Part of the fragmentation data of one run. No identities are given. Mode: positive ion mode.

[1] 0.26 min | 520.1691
88.038 : 45,
120.010 : 11,
132.047 : 3,
137.013 : 17,
161.026 : 13,
175.118 : 3,
178.052 : 100,
179.055 : 9,
180.048 : 5

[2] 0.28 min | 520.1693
88.038 : 49,
120.010 : 11,
132.047 : 3,
136.005 : 3,
137.013 : 17,
161.025 : 14,
178.052 : 100,
179.055 : 9,
180.049 : 5

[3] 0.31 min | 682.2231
88.038 : 27,
120.010 : 5,
127.038 : 5,
137.012 : 5,
145.048 : 11,
161.025 : 5,
163.059 : 10,
178.052 : 100,
179.055 : 9,
180.048 : 4

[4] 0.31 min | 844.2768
85.027 : 3,
88.038 : 13,
127.038 : 8,
145.048 : 21,
163.059 : 32,
178.052 : 100,
179.055 : 7,
180.048 : 5,
289.091 : 8,
325.112 : 15

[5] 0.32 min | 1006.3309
88.038 : 8,
127.038 : 8,
145.048 : 24,
163.059 : 43,
164.062 : 3,
178.052 : 100,
179.055 : 10,
180.049 : 5,
259.081 : 5,
271.080 : 3,
289.091 : 17,
325.111 : 51,
326.117 : 7

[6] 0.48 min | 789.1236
151.074 : 52,
152.078 : 4,
168.101 : 21,
622.028 : 100,
623.033 : 16

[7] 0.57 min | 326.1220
91.054 : 7,
103.053 : 8,
107.047 : 7,
119.047 : 26,
120.051 : 3,
120.079 : 34,
121.064 : 7,
123.079 : 5,
136.051 : 5,
144.080 : 12,
145.082 : 5,
151.074 : 100,
152.077 : 17,
166.083 : 3,
186.086 : 8,
189.030 : 4,
190.086 : 4,
228.140 : 4,
232.097 : 4,
236.091 : 8,
278.102 : 5

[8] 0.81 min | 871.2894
145.031 : 17,
162.057 : 17,
291.100 : 100,
292.102 : 16,
293.098 : 6

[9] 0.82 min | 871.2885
145.031 : 15,
162.057 : 22,
291.100 : 100,
292.102 : 14,
293.098 : 6

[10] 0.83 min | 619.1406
145.030 : 4,
269.937 : 5,
289.942 : 6,
290.925 : 5,
329.045 : 7,
329.956 : 4,
331.953 : 9,
347.057 : 9,
349.962 : 3,
351.960 : 6,
353.956 : 5,
373.964 : 4,
393.971 : 20,
413.976 : 13,
415.971 : 14,
455.986 : 18,
457.980 : 4,
475.993 : 20,
477.989 : 37,
540.006 : 100,
541.009 : 7,
558.016 : 32

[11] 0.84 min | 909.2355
130.049 : 4,
145.031 : 13,
162.057 : 15,
228.067 : 5,
291.100 : 44,
292.104 : 3,
313.082 : 12,
329.048 : 22,
330.046 : 5,
347.059 : 52,
348.062 : 8,
349.055 : 8,
458.086 : 18,
490.097 : 22,
491.100 : 9,
619.142 : 100,
620.139 : 29,
621.141 : 17,
622.148 : 4,
657.083 : 14,
658.089 : 3,
659.078 : 4

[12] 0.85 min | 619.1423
269.935 : 5,
289.942 : 6,
290.925 : 5,
291.938 : 4,
329.045 : 6,
329.957 : 4,
331.953 : 11,
333.950 : 4,
347.059 : 9,
351.960 : 10,
373.964 : 4,
393.970 : 20,
413.975 : 14,
415.972 : 16,
455.987 : 21,
457.986 : 7,
475.994 : 24,
477.989 : 37,
540.006 : 100,
541.008 : 8,
558.016 : 36,
559.021 : 4

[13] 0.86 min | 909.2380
130.046 : 4,
145.029 : 19,
146.034 : 4,
162.057 : 17,
229.050 : 6,
291.101 : 70,
292.099 : 9,
313.081 : 8,
329.048 : 24,
330.056 : 6,
335.061 : 6,
347.056 : 45,
348.061 : 5,
458.092 : 24,
459.096 : 4,
490.097 : 26,
491.097 : 6,
619.142 : 100,
620.143 : 26,
621.149 : 16,
657.085 : 13,
663.115 : 4

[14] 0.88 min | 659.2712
116.053 : 4,
130.051 : 6,
145.031 : 100,
146.033 : 8,
162.058 : 45,
163.060 : 5,
228.067 : 9,
237.008 : 3,
274.072 : 10,
291.101 : 97,
292.101 : 9,
292.982 : 7,
293.096 : 5,
367.009 : 5

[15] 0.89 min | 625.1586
477.989 : 5,
540.006 : 13,
558.017 : 4,
622.029 : 100,
623.031 : 24

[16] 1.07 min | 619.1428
125.990 : 5,
145.030 : 8,
162.057 : 10,
269.936 : 5,
289.942 : 8,
291.099 : 10,
329.046 : 5,
329.957 : 5,
331.953 : 14,
347.058 : 7,
351.960 : 8,
373.965 : 5,
393.971 : 28,
413.976 : 16,
415.973 : 11,
455.986 : 20,
457.980 : 5,
475.992 : 24,
477.988 : 40,
540.005 : 100,
541.008 : 8,
558.016 : 37

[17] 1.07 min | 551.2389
84.043 : 7,
130.050 : 6,
132.099 : 14,
145.030 : 100,
146.034 : 10,
162.057 : 87,
163.060 : 6,
198.116 : 11,
219.007 : 5,
228.070 : 7,
244.119 : 10,
261.141 : 26,
262.145 : 6,
291.099 : 55,
292.102 : 9,
295.115 : 7

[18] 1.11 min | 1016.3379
145.031 : 6,
162.057 : 15,
291.100 : 100,
292.103 : 15,
293.099 : 6

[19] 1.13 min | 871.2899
145.031 : 10,
162.057 : 25,
291.100 : 100,
292.102 : 14,
293.096 : 5

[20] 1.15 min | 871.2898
145.030 : 11,
162.057 : 26,
291.100 : 100,
292.103 : 14,
293.099 : 5

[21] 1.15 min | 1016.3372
145.030 : 5,
162.057 : 14,
291.100 : 100,
292.103 : 15,
293.098 : 6

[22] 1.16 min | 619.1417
145.030 : 22,
162.057 : 25,
287.947 : 4,
289.943 : 7,
291.100 : 25,
291.936 : 5,
329.048 : 10,
331.952 : 12,
347.057 : 16,
351.960 : 8,
373.964 : 4,
393.970 : 20,
395.965 : 4,
413.977 : 13,
415.972 : 12,
455.988 : 19,
457.981 : 7,
475.996 : 19,
477.989 : 36,
540.006 : 100,
541.008 : 7,
558.016 : 33

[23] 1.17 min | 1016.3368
145.030 : 6,
162.057 : 14,
291.100 : 100,
292.103 : 14,
293.097 : 6

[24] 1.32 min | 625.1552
477.987 : 5,
540.005 : 13,
558.017 : 5,
622.029 : 100,
623.032 : 24

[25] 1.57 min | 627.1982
120.081 : 8,
166.085 : 13,
204.033 : 10,
222.044 : 16,
240.054 : 8,
295.126 : 14,
305.078 : 6,
315.064 : 7,
333.075 : 60,
334.078 : 15,
351.086 : 100,
352.085 : 18,
369.098 : 13,
457.994 : 5,
462.113 : 6,
478.993 : 8,
498.149 : 11,
542.011 : 9,
623.032 : 9,
624.033 : 93,
625.037 : 15,
627.194 : 15

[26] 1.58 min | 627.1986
166.085 : 17,
204.034 : 12,
222.043 : 9,
223.042 : 4,
240.051 : 9,
288.051 : 3,
295.130 : 13,
305.083 : 4,
333.075 : 68,
334.079 : 10,
351.087 : 91,
352.090 : 18,
369.101 : 7,
395.972 : 6,
477.996 : 6,
498.153 : 11,
542.014 : 8,
560.018 : 3,
623.034 : 5,
624.034 : 100,
625.041 : 17,
627.196 : 11

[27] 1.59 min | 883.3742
120.080 : 3,
166.085 : 22,
167.089 : 3,
295.128 : 100,
296.130 : 17

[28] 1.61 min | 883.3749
120.080 : 4,
166.085 : 25,
278.100 : 3,
295.128 : 100,
296.130 : 15

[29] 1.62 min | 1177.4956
166.085 : 13,
295.128 : 100,
296.130 : 13,
317.111 : 7

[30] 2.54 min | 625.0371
477.989 : 4,
540.005 : 12,
558.016 : 4,
622.029 : 100,
623.031 : 19

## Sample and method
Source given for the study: food metagenome
MS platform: maXis
Study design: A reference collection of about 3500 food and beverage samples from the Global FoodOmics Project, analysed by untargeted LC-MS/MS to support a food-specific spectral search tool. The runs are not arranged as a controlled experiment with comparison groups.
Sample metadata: extract: ethanol; material: food and beverage; method: C18 RP-UHPLC, Bruker maXis Impact Q-TOF, positive mode LC-MS/MS
Study: Global Foodomics dataset 3500
Keywords: food
MassIVE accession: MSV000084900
